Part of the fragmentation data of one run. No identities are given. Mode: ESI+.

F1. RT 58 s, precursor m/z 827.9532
188.070	8
204.087	18
205.097	9
332.887	9
446.916	11
483.992	9
501.458	9
530.978	9
543.620	9
545.957	13
546.169	9
546.962	10
559.567	11
560.919	9
563.961	15
582.980	9
692.928	9
734.682	11
745.417	9
809.401	11
825.967	100
827.964	62

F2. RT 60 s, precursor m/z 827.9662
188.073	12
205.074	14
205.097	16
260.061	12
335.909	14
350.906	15
410.901	13
462.951	14
541.262	13
542.317	18
545.951	13
546.276	16
546.490	15
560.937	16
563.996	15
569.914	15
688.083	13
711.937	12
750.012	13
764.011	12
825.967	100
827.965	34

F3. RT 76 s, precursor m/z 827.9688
108.979	9
188.070	8
329.030	8
337.168	7
346.931	7
348.073	7
396.903	9
448.987	9
462.780	7
508.013	8
512.583	9
532.873	7
545.948	7
563.964	9
592.711	8
601.206	9
680.975	7
695.940	9
731.450	9
733.334	7
825.966	100
827.964	37

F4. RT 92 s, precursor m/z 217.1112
78.021	35
113.990	39
134.950	38
143.978	42
147.000	41
148.017	29
148.061	26
154.945	47
161.136	41
164.116	37
165.167	31
174.995	46
185.789	15
195.118	53
215.090	100

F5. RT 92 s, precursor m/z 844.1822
95.075	38
97.031	38
136.062	100
137.066	38
231.081	71
407.848	34
443.898	39
446.883	58
448.894	34
475.892	66
522.442	34
558.921	44
560.916	62
561.914	46
562.913	47
562.998	41
631.783	38
659.196	39
684.738	33
698.752	33
702.053	37
844.170	78

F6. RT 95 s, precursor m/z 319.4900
135.054	13
136.065	68
149.074	12
178.078	32
223.914	12
233.168	12
240.027	18
250.893	12
260.883	22
268.902	19
274.115	12
274.878	18
280.961	13
288.973	15
289.969	100
294.827	25
298.184	13
298.885	12
298.973	68
311.838	13
312.836	29
317.139	13

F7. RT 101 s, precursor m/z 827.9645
136.065	15
177.066	16
325.959	21
459.815	13
463.893	14
519.477	16
529.970	15
545.946	17
556.054	17
561.917	15
563.966	28
569.572	17
650.143	16
684.337	15
743.940	14
756.038	15
786.088	15
791.736	16
819.591	15
824.912	14
825.972	100
827.959	54

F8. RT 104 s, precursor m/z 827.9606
216.895	11
248.081	15
344.896	12
381.754	17
387.986	12
410.909	13
423.495	17
544.627	14
546.494	14
568.514	13
588.477	14
597.943	12
674.017	13
687.895	12
688.527	12
688.589	12
691.955	14
824.278	12
825.409	12
825.964	100
826.381	12
827.965	62

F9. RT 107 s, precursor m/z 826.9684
136.063	21
152.062	18
204.101	24
248.081	20
330.927	23
335.935	26
415.279	19
448.894	19
529.993	18
533.134	19
540.901	27
560.914	25
583.926	18
598.794	21
603.461	18
684.191	19
685.675	19
693.955	39
696.960	19
725.159	19
780.449	24
826.971	100

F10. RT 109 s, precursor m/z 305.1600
102.866	8
135.095	7
136.065	9
154.885	8
200.925	8
205.912	10
213.022	7
216.892	7
243.162	9
245.793	10
247.152	7
259.141	7
263.066	10
267.071	8
274.933	7
285.277	15
286.280	8
287.153	6
288.101	8
293.677	8
300.900	10
305.161	100

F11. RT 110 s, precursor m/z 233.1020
110.982	14
135.077	13
145.037	13
152.062	12
172.105	13
182.829	14
192.932	13
196.847	14
200.092	13
203.054	17
203.167	13
207.990	12
209.121	16
209.956	15
212.970	15
213.127	13
215.090	12
217.957	17
221.151	15
231.088	27
231.173	12
233.102	100

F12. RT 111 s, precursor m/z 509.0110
97.032	38
121.993	27
136.064	100
137.067	71
190.080	31
317.660	28
347.216	26
348.075	42
362.135	25
393.455	25
410.032	55
441.964	29
453.279	27
456.269	25
458.268	27
463.375	27
481.497	32
495.436	41
505.859	30
506.539	26
507.256	25
509.006	52

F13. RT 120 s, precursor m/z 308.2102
120.044	18
129.106	31
133.080	14
136.064	39
148.067	16
177.066	14
231.065	14
232.085	15
236.167	15
254.942	16
258.149	15
275.207	14
284.993	16
287.693	15
289.158	14
289.966	30
293.207	14
295.955	18
298.989	20
299.050	14
302.866	16
308.210	100

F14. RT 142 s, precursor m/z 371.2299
136.061	16
164.080	18
225.133	22
260.128	17
268.168	20
276.730	18
288.982	21
299.122	17
302.140	21
337.972	17
339.939	32
351.004	17
355.197	19
357.969	19
363.966	18
364.060	21
367.801	18
368.228	17
368.896	20
369.420	22
369.729	21
371.231	100

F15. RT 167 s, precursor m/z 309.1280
97.101	11
97.994	10
119.959	11
128.052	31
129.052	13
136.067	26
144.019	15
157.997	10
163.146	10
174.061	59
175.064	10
177.108	20
178.085	15
204.147	11
220.924	10
240.009	12
257.048	10
263.119	19
264.134	11
285.003	12
286.115	11
309.131	100

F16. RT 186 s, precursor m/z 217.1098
111.084	8
129.978	7
158.020	6
181.066	9
196.839	5
198.043	4
201.179	9
202.055	5
215.087	13
215.132	8
217.106	100

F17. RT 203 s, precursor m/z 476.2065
162.023	17
169.125	15
177.037	37
179.051	36
211.064	15
241.957	17
244.135	23
245.108	17
308.092	37
311.129	15
315.180	16
322.212	17
339.222	15
347.166	57
401.174	21
413.171	16
419.704	16
442.967	16
473.921	18
474.253	16
474.548	15
476.208	100

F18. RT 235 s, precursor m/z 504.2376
130.053	13
130.980	14
136.066	14
142.035	15
143.041	15
162.043	18
179.051	38
221.142	15
233.138	13
308.094	100
309.095	31
310.105	16
339.226	14
340.217	15
350.806	15
374.214	16
387.950	14
439.143	15
446.924	14
480.576	21
486.318	13
487.214	15

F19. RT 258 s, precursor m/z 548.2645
128.035	19
135.116	18
136.070	20
178.142	16
179.105	16
224.149	25
270.161	17
316.197	18
319.236	19
342.095	17
360.755	20
364.949	20
394.995	18
401.210	100
402.209	37
403.220	27
473.230	30
510.117	19
528.001	20
528.108	21
541.933	17
548.264	94

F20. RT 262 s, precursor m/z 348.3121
106.057	9
136.068	10
137.056	9
150.899	10
196.231	10
232.871	4
245.940	4
248.216	7
253.081	11
256.263	10
257.281	10
263.908	5
265.251	6
266.184	4
297.967	13
298.974	11
302.063	7
311.167	11
312.843	13
333.292	8
348.310	100

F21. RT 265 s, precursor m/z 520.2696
96.092	7
154.055	7
157.108	11
162.024	10
179.053	7
199.116	8
200.162	7
201.111	7
288.199	24
290.195	7
292.339	7
374.206	14
391.228	100
392.233	29
393.213	12
445.237	19
446.245	7
447.236	11
462.532	7
480.485	8
502.317	7
520.271	45

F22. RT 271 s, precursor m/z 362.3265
101.100	7
152.059	8
165.167	9
188.070	7
213.185	9
228.740	9
253.185	9
256.266	10
258.156	8
267.751	8
300.291	12
301.300	12
302.298	8
302.748	8
308.936	8
318.763	8
325.202	8
339.218	13
346.312	9
349.934	8
360.756	8
362.328	100

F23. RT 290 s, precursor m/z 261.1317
111.994	9
116.119	7
136.080	10
169.026	14
174.007	9
184.076	9
189.182	16
215.068	10
243.109	10
254.012	8
259.119	7
261.134	100

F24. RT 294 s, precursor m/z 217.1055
91.061	6
214.074	5
215.087	21
217.106	100

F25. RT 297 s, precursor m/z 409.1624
113.949	8
136.062	10
152.057	6
160.150	7
175.150	8
195.106	8
217.079	8
222.185	7
227.931	8
229.158	7
247.233	7
247.971	6
321.205	12
324.807	6
347.160	7
357.088	6
363.241	6
366.158	7
374.321	7
394.453	8
407.248	6
409.164	100

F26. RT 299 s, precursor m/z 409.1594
168.146	70
181.088	64
211.189	64
220.941	70
226.157	79
232.874	66
242.263	96
258.006	69
267.143	80
271.166	86
284.114	67
305.235	66
311.216	74
321.215	90
323.225	81
340.221	100
342.845	74
343.265	70
348.949	66
358.228	61
373.175	86
407.272	67

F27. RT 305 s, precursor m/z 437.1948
93.073	4
127.927	4
129.072	4
200.970	4
204.880	4
227.217	5
241.107	4
272.012	4
299.903	4
321.126	5
325.198	4
388.468	4
390.984	4
392.713	4
397.386	4
399.339	5
403.971	4
410.369	7
424.067	4
425.158	4
435.384	5
437.194	100

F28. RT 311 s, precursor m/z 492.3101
102.932	12
184.076	100
185.084	10
211.058	10
211.079	12
229.077	10
233.071	11
309.256	11
320.203	10
353.265	10
355.284	14
365.127	11
392.209	10
412.183	11
429.149	11
447.344	11
472.286	11
474.312	19
475.315	12
489.759	11
490.290	17
492.311	78

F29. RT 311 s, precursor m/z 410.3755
119.093	7
120.089	8
123.121	7
193.100	7
213.098	6
216.172	8
229.969	7
245.067	7
262.218	6
314.054	7
321.208	14
322.324	7
339.218	18
340.250	7
348.325	7
357.236	7
358.240	7
359.309	8
363.882	8
381.299	8
389.232	7
410.376	100

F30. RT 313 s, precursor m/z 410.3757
93.073	10
122.101	10
129.072	7
163.042	11
197.981	8
217.079	7
229.068	9
233.195	8
245.086	8
271.153	8
314.305	10
315.303	9
321.210	9
339.220	15
348.347	8
349.332	8
357.069	8
367.368	9
376.329	34
377.332	12
393.346	14
410.377	100

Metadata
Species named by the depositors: Homo sapiens
Acquired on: maXis
Dataset: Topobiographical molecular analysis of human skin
